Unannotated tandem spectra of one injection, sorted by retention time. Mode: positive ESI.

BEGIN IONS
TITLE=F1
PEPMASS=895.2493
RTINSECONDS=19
401.1451 4
400.1466 12
399.1447 64
299.0988 5
298.0973 34
264.0900 9
251.0968 14
250.0933 100
136.0621 12
102.0552 3
END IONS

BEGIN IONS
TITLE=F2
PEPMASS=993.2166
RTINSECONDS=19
401.1458 7
400.1460 20
399.1442 100
299.0976 4
298.0967 25
264.0897 8
251.0954 9
250.0937 72
136.0619 7
END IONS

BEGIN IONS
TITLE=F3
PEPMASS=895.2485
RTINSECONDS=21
400.1468 16
399.1454 62
299.1000 8
298.0938 29
264.0912 17
251.0948 9
250.0936 100
146.1631 5
136.0612 12
102.0588 5
END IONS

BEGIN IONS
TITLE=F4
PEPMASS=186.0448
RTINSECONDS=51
125.9860 5
118.9681 8
116.9720 17
102.9694 13
84.9603 100
END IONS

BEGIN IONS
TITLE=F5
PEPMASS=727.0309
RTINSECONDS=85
437.0248 33
421.0125 11
420.0184 15
419.0132 100
402.0033 6
401.0027 48
383.9957 8
382.9926 42
340.0602 10
339.0573 48
322.0499 7
321.0465 44
303.0359 31
283.0156 21
265.0043 67
246.9948 46
228.9841 40
210.9731 32
END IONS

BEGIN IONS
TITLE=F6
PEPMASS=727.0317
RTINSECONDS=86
437.0243 38
421.0109 11
420.0185 16
419.0143 100
402.0057 9
401.0028 52
382.9925 38
340.0634 10
339.0566 55
322.0497 8
321.0467 41
303.0368 25
283.0168 25
266.0105 8
265.0056 65
246.9944 50
228.9845 40
210.9738 35
END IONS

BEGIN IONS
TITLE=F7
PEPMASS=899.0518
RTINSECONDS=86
591.0331 9
573.0223 23
555.0128 11
438.0281 7
437.0246 38
421.0110 11
420.0173 17
419.0142 100
402.0058 8
401.0034 46
383.9964 8
382.9929 38
339.0575 27
321.0473 22
303.0370 13
265.0052 16
246.9944 8
228.9835 7
END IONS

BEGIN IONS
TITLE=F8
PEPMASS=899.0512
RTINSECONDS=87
591.0306 9
574.0240 7
573.0233 24
555.0126 11
438.0273 6
437.0244 38
421.0121 9
420.0171 16
419.0137 100
402.0064 7
401.0035 45
382.9928 40
339.0570 26
321.0469 24
303.0366 15
265.0049 14
246.9944 9
228.9845 6
END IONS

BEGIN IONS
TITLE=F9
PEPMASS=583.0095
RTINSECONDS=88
412.9898 4
411.9937 6
410.9911 43
235.0016 7
218.9881 4
217.9931 11
216.9905 100
195.0088 4
END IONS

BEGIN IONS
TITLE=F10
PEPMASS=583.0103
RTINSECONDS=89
412.9849 4
411.9958 4
410.9908 39
235.0023 6
218.9891 6
217.9935 11
216.9906 100
195.0108 7
END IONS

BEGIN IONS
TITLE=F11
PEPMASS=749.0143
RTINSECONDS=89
616.9834 8
600.9755 9
599.9786 9
598.9768 43
559.0337 10
441.9998 8
440.9951 57
424.9792 8
423.9869 8
422.9846 52
410.9917 48
405.0241 8
404.9768 28
387.0140 7
235.0042 6
217.9942 7
216.9907 100
195.0078 29
END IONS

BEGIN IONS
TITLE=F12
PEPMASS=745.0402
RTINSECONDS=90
600.9730 16
599.9793 20
598.9755 41
440.9955 31
436.9850 16
435.9885 20
434.9853 78
433.9800 15
422.9857 29
419.0137 22
416.9756 45
410.9917 46
404.9753 17
398.9659 34
337.0207 29
319.0079 65
216.9908 100
195.0079 45
END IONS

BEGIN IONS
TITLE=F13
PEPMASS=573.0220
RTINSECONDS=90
437.0208 7
419.0137 24
401.0028 15
382.9917 16
339.0574 29
321.0448 24
319.0089 11
303.0347 14
283.0164 27
267.0027 7
266.0066 9
265.0058 100
247.9957 7
246.9943 67
228.9844 60
216.9899 33
211.9753 7
210.9739 55
END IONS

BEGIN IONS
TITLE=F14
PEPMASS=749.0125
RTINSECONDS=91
616.9838 9
614.9473 8
600.9739 12
599.9846 15
598.9769 48
559.0320 11
541.0181 8
442.9957 7
442.0005 11
440.9953 68
424.9856 8
422.9838 57
410.9912 50
405.0199 8
404.9727 30
217.9921 9
216.9902 100
195.0088 34
END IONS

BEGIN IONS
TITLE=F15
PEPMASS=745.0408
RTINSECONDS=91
600.9752 16
599.9778 22
598.9782 40
440.9962 36
435.9885 20
434.9851 96
433.9799 14
422.9859 31
419.0140 21
416.9748 41
410.9918 57
404.9753 17
398.9638 38
337.0191 37
319.0090 72
216.9904 100
195.0081 39
155.0157 13
END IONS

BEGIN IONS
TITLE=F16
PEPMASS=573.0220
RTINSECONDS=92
440.9958 6
437.0223 13
419.0149 42
410.9917 14
401.0060 21
382.9916 19
339.0565 30
321.0464 32
319.0097 14
303.0359 18
283.0153 34
266.0087 8
265.0046 100
246.9951 71
229.9907 7
228.9842 66
216.9900 42
210.9737 58
END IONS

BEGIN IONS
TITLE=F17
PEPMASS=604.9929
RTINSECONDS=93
412.9833 4
410.9927 32
407.0241 6
406.0231 9
405.0327 7
404.9980 4
388.0154 6
387.0179 6
371.0004 4
370.0029 3
266.0093 4
265.0058 4
246.9955 7
235.0001 11
218.9849 6
217.9952 8
216.9910 100
210.9707 5
END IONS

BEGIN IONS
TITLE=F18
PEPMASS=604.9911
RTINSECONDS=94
412.9864 4
411.9902 7
410.9915 30
406.0292 3
405.0261 9
389.0126 4
387.0206 7
371.0055 3
265.0044 6
235.0007 5
228.9859 3
218.9866 12
217.9938 10
216.9904 100
END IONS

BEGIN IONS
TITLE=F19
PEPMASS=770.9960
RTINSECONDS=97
616.9673 5
614.9425 5
604.9885 6
600.9706 8
599.9763 12
598.9745 37
591.9655 5
440.9956 6
419.0135 9
412.9855 5
411.9919 9
410.9920 49
401.0020 9
235.0009 6
218.9878 7
217.9932 7
216.9903 100
195.0075 9
END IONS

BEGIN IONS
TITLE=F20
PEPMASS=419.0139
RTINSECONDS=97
339.0576 13
321.0424 6
303.0323 8
283.0142 36
267.0055 6
266.0089 9
265.0049 100
251.0022 13
247.9963 5
246.9969 86
230.9800 5
229.9856 8
228.9852 56
212.9656 4
211.9745 6
210.9722 49
END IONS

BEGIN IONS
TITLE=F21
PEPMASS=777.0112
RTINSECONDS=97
614.9485 6
604.9875 14
598.9739 12
426.9926 3
412.9926 9
411.9929 18
410.9919 100
235.0027 5
218.9871 8
217.9938 5
216.9903 97
195.0085 4
END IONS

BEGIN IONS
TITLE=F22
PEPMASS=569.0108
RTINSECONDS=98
437.0222 18
419.0169 32
416.9834 12
410.9917 19
401.0020 22
382.9924 13
339.0566 10
321.0474 19
319.0063 31
303.0370 29
283.0145 30
265.0045 100
246.9956 63
228.9821 38
216.9904 75
210.9724 36
195.0069 11
155.0154 10
END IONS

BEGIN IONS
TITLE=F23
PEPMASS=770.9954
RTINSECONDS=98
616.9819 9
614.9444 9
604.9874 10
600.9775 10
599.9792 15
598.9749 42
440.9951 8
426.9960 5
419.0126 10
412.9885 7
411.9962 17
410.9919 60
404.9763 6
235.0021 11
218.9878 7
217.9927 10
216.9897 100
195.0085 11
END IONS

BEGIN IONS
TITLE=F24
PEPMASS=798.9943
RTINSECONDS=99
665.0038 10
646.9867 12
628.9890 7
614.9387 12
606.9951 7
604.9893 14
598.9739 10
440.9848 7
434.9854 14
419.0153 10
413.9884 7
412.9919 19
411.9936 30
410.9911 86
218.9870 10
217.9882 6
216.9912 100
203.2239 9
END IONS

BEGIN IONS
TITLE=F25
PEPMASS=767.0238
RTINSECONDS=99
616.9838 8
604.9904 17
599.9786 7
598.9763 31
591.9599 8
456.9674 16
440.9980 14
439.9536 9
438.9562 35
422.9818 22
420.9471 13
411.9928 22
410.9920 97
404.9748 8
235.0013 10
217.9937 12
216.9904 100
195.0078 19
END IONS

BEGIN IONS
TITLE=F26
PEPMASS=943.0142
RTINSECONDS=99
804.9699 6
793.9775 6
792.9753 21
757.0037 8
616.9890 14
604.9897 12
600.9786 17
599.9833 23
598.9739 82
440.9923 5
412.9964 6
411.9955 12
410.9917 66
234.9984 5
217.9912 12
216.9904 100
203.2253 5
195.0084 22
END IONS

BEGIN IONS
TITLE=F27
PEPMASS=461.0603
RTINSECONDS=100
419.0122 17
339.0598 9
319.0121 16
303.0379 9
283.0164 33
280.9759 9
267.0028 11
265.0053 100
262.9670 9
251.0029 12
247.9977 9
246.9948 87
244.9629 10
228.9844 41
211.9746 8
210.9745 52
155.0180 11
139.0232 10
END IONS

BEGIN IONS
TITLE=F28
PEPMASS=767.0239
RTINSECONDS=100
616.9858 7
604.9932 14
598.9774 20
591.9586 11
456.9707 13
440.9969 11
439.9615 8
438.9561 26
422.9818 8
420.9496 11
419.0149 6
412.9862 8
411.9963 15
410.9918 73
235.0003 9
217.9938 10
216.9905 100
195.0089 10
END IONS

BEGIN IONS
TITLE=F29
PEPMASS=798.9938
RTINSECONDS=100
798.9914 9
664.9947 12
646.9982 11
614.9540 9
610.9789 7
604.9923 14
598.9775 9
592.9588 7
434.9857 13
412.9910 10
411.9951 19
410.9914 71
398.9661 5
272.9858 7
234.9994 6
218.9858 5
217.9893 6
216.9895 100
END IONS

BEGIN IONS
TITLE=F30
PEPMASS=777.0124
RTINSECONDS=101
614.9454 5
606.9860 3
605.9932 6
604.9917 19
600.9813 4
598.9803 8
426.9975 4
412.9876 11
411.9938 15
410.9908 100
405.0289 4
235.0009 7
218.9872 6
217.9915 7
216.9906 100
195.0069 4
END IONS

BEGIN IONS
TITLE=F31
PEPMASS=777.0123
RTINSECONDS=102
614.9452 4
606.9879 3
605.9946 5
604.9940 15
599.9872 4
598.9776 7
426.9875 3
412.9883 9
411.9926 20
410.9912 99
235.0030 9
218.9897 7
217.9936 9
216.9906 100
END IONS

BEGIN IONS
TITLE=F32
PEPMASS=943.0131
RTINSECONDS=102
793.9767 10
792.9675 17
634.9918 5
616.9843 17
604.9932 11
600.9738 21
599.9762 19
598.9752 82
510.9795 7
411.9955 12
410.9908 69
234.9993 7
218.9857 8
217.9938 10
216.9899 100
203.2239 5
195.0057 9
190.0538 5
END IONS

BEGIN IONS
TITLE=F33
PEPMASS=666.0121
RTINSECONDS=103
616.9875 3
604.9888 7
600.9796 7
599.9742 4
598.9695 16
440.9988 6
412.9883 9
411.9922 9
410.9916 54
235.0001 6
218.9873 5
217.9920 10
216.9902 100
195.0091 15
END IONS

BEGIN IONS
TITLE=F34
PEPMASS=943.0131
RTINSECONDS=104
793.9906 5
792.9711 15
618.9818 5
616.9865 13
604.9951 7
600.9728 16
599.9778 22
598.9761 73
441.0005 4
412.9868 6
411.9918 6
410.9905 63
235.0018 6
218.9880 5
217.9950 7
216.9909 100
203.2233 8
195.0081 16
END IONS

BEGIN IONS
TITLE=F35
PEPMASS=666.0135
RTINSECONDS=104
616.9832 3
614.9459 4
604.9868 5
600.9681 3
599.9719 3
598.9766 11
440.9970 4
412.9909 5
411.9905 5
410.9904 56
318.9933 7
234.9995 6
217.9935 5
216.9911 100
195.0079 12
END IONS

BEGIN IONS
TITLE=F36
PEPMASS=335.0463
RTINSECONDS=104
307.0495 7
299.1128 7
283.0156 24
280.9747 11
267.0059 7
265.0033 100
262.9663 10
248.9905 9
246.9923 52
230.9778 9
229.9881 5
228.9833 72
212.9667 5
210.9746 69
155.0154 10
END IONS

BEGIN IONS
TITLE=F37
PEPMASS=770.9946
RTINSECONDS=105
616.9824 7
614.9479 6
604.9843 5
600.9782 9
599.9811 11
598.9745 36
440.9902 6
427.0005 4
422.9961 4
419.0125 4
412.9901 5
411.9960 9
410.9914 46
401.0016 4
235.0021 9
217.9913 11
216.9905 100
195.0075 10
END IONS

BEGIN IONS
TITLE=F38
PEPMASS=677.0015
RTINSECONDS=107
646.9870 8
616.9451 7
614.9416 9
604.9899 5
598.9789 14
441.0008 6
426.9972 7
419.0169 7
412.9843 9
411.9934 8
410.9905 39
382.9918 5
321.0428 8
246.9948 5
217.9961 8
216.9902 100
210.9751 9
195.0051 13
END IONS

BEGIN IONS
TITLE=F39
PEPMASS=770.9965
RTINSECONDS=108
665.0056 3
616.9801 7
614.9504 5
604.9902 11
600.9680 9
599.9790 17
598.9743 41
422.9785 4
419.0136 5
412.9932 5
411.9959 7
410.9921 47
339.0549 4
235.0008 8
218.9887 5
217.9919 7
216.9903 100
195.0065 9
END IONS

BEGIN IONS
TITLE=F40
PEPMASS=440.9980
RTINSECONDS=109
401.0033 4
339.0548 11
319.0092 11
303.0357 8
285.9792 8
283.0169 27
272.9866 5
266.0070 11
265.0055 100
246.9943 58
229.9886 5
228.9846 60
211.9802 5
210.9734 41
119.0605 4
91.0553 5
END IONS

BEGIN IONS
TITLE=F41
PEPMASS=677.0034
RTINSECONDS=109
614.9557 7
604.9841 6
600.9822 9
598.9776 21
592.9504 8
437.0310 6
419.0125 8
413.0030 8
411.9887 8
410.9910 23
401.0014 7
382.9976 13
265.0049 8
246.9951 5
235.0037 6
217.9960 8
216.9908 100
195.0067 20
END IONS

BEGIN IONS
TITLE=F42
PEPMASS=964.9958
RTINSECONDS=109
808.9489 7
799.0060 7
794.9786 9
793.9825 12
792.9719 23
618.9749 4
616.9808 9
614.9538 12
604.9948 37
600.9724 8
599.9790 10
598.9738 44
413.9893 4
412.9948 13
411.9925 22
410.9920 100
235.0045 7
216.9912 71
END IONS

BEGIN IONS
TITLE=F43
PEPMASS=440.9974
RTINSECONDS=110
422.9836 5
339.0542 9
321.0507 4
319.0071 10
303.0368 6
283.0124 18
272.9877 6
267.9659 6
266.9970 4
266.0078 9
265.0052 100
246.9936 45
244.9561 4
229.9857 6
228.9846 48
211.9731 5
210.9741 56
155.0140 7
END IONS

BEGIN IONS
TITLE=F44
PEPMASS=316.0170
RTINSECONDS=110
285.9730 4
283.0157 33
267.0016 9
266.0094 12
265.0058 87
262.9653 8
248.9934 7
246.9937 96
233.0295 12
228.9846 93
215.0174 5
212.9723 15
211.9732 7
210.9738 100
164.0572 8
143.0176 7
136.0611 27
97.0286 11
END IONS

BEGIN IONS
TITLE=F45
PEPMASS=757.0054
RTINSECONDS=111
598.9816 8
412.9901 12
411.9949 15
410.9914 99
235.0045 4
218.9903 5
217.9941 7
216.9906 100
195.0083 7
END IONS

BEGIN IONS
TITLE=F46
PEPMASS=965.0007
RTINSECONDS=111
810.9712 8
808.9641 18
794.9713 10
793.9885 13
792.9797 50
785.9551 8
616.9834 15
614.9465 20
606.9886 11
604.9966 26
600.9754 16
599.9785 14
598.9785 45
412.9902 14
411.9937 17
410.9907 100
217.9923 8
216.9905 93
END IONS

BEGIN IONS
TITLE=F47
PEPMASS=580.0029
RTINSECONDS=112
440.9954 8
422.9880 7
410.9931 20
404.9698 4
235.0062 3
232.9643 4
218.9896 4
217.9930 11
216.9908 100
END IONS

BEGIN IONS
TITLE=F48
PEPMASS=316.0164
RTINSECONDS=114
284.0173 5
283.0164 26
267.0052 6
266.0076 10
265.0049 100
247.9957 7
246.9954 77
230.9826 5
229.9881 5
228.9840 58
215.0234 5
210.9730 59
194.9729 5
178.0690 5
164.0574 4
139.0216 4
136.0612 23
97.0290 6
END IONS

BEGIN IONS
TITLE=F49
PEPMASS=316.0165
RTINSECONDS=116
284.0174 5
283.0141 41
267.0026 11
266.0089 5
265.0052 100
248.0006 7
246.9932 76
244.9575 6
233.0308 8
230.9830 6
228.9839 76
215.0201 5
211.9766 9
210.9733 74
165.0589 5
164.0615 6
136.0612 25
END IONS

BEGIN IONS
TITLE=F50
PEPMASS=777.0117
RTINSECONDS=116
616.9948 3
604.9903 15
602.9729 5
600.9733 4
598.9755 11
412.9924 9
411.9972 16
410.9921 97
235.0024 8
218.9852 5
217.9935 5
216.9908 100
195.0070 3
END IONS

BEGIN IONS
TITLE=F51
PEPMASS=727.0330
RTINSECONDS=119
437.0271 33
421.0149 14
420.0197 13
419.0136 100
402.0089 13
401.0022 38
384.9888 11
382.9938 35
339.0583 59
322.0544 12
321.0469 43
303.0343 23
283.0129 31
265.0058 91
246.9954 50
228.9872 39
216.9878 20
210.9742 36
END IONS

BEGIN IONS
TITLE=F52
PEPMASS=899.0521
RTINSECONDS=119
591.0328 6
573.0222 25
555.0118 12
437.0248 29
421.0166 12
420.0186 13
419.0139 100
410.9933 9
402.0049 10
401.0034 48
382.9940 35
339.0546 25
321.0468 18
303.0371 17
265.0057 23
246.9966 8
228.9834 7
216.9910 6
END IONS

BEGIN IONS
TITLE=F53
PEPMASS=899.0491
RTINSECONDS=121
591.0359 9
574.0245 10
573.0240 12
555.0138 12
437.0240 34
421.0149 11
420.0185 14
419.0140 100
410.9942 13
402.0074 9
401.0027 39
382.9908 32
339.0574 22
321.0454 20
265.0059 12
228.9846 9
216.9901 15
210.9755 8
END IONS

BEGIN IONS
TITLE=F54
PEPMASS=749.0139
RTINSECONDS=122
616.9874 8
600.9713 10
599.9778 12
598.9749 49
559.0314 6
442.9990 9
441.9998 11
440.9959 97
440.9338 7
424.9848 10
423.9915 16
422.9863 100
410.9874 23
406.9854 7
405.9838 9
404.9767 39
216.9904 58
195.0084 26
END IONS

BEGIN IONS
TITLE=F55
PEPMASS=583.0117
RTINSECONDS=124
563.0042 4
558.0251 3
419.9825 5
412.9956 9
411.9943 10
410.9916 39
322.9702 3
219.9866 3
218.9879 10
217.9921 9
216.9916 100
END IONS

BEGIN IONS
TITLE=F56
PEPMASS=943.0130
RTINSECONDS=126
804.9709 5
793.9832 7
792.9785 11
635.0129 9
617.9892 8
616.9814 24
604.9998 5
602.9680 6
601.9771 6
600.9749 14
599.9817 21
598.9752 100
411.9925 9
410.9911 38
235.0020 8
217.9941 17
216.9904 82
195.0101 8
END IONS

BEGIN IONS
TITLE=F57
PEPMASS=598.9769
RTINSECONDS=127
598.9809 20
442.0024 5
440.9959 4
422.9829 4
419.0223 7
405.0211 8
401.0016 3
382.9908 4
369.0001 4
283.0133 5
265.0029 8
246.9963 6
228.9856 6
218.9865 3
217.9950 11
216.9916 100
210.9767 5
END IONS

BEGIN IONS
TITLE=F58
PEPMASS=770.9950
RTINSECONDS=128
644.9638 5
617.9930 8
616.9767 11
600.9788 18
599.9790 19
598.9761 75
440.9985 8
422.9918 7
410.9928 14
404.9693 5
234.9966 6
217.9943 8
216.9905 100
END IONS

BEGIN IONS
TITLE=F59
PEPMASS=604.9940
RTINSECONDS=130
604.9951 4
598.9705 6
508.9799 5
440.9927 5
411.9947 7
410.9916 20
246.9885 5
235.0018 11
218.9844 12
217.9920 7
216.9893 100
END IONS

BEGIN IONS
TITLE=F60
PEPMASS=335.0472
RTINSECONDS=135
307.0533 6
283.0179 36
271.0145 5
266.9995 6
266.0081 8
265.0059 100
254.9584 5
247.9998 13
246.9939 62
229.9865 9
228.9828 68
211.9760 13
210.9723 45
91.0514 5
END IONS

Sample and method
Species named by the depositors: Acinonyx jubatus
Acquired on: maXis
Preparation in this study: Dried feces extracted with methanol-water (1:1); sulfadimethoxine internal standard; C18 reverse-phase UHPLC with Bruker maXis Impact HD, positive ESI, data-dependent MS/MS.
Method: C18 positive ESI maXis
Material: denamarin
Project: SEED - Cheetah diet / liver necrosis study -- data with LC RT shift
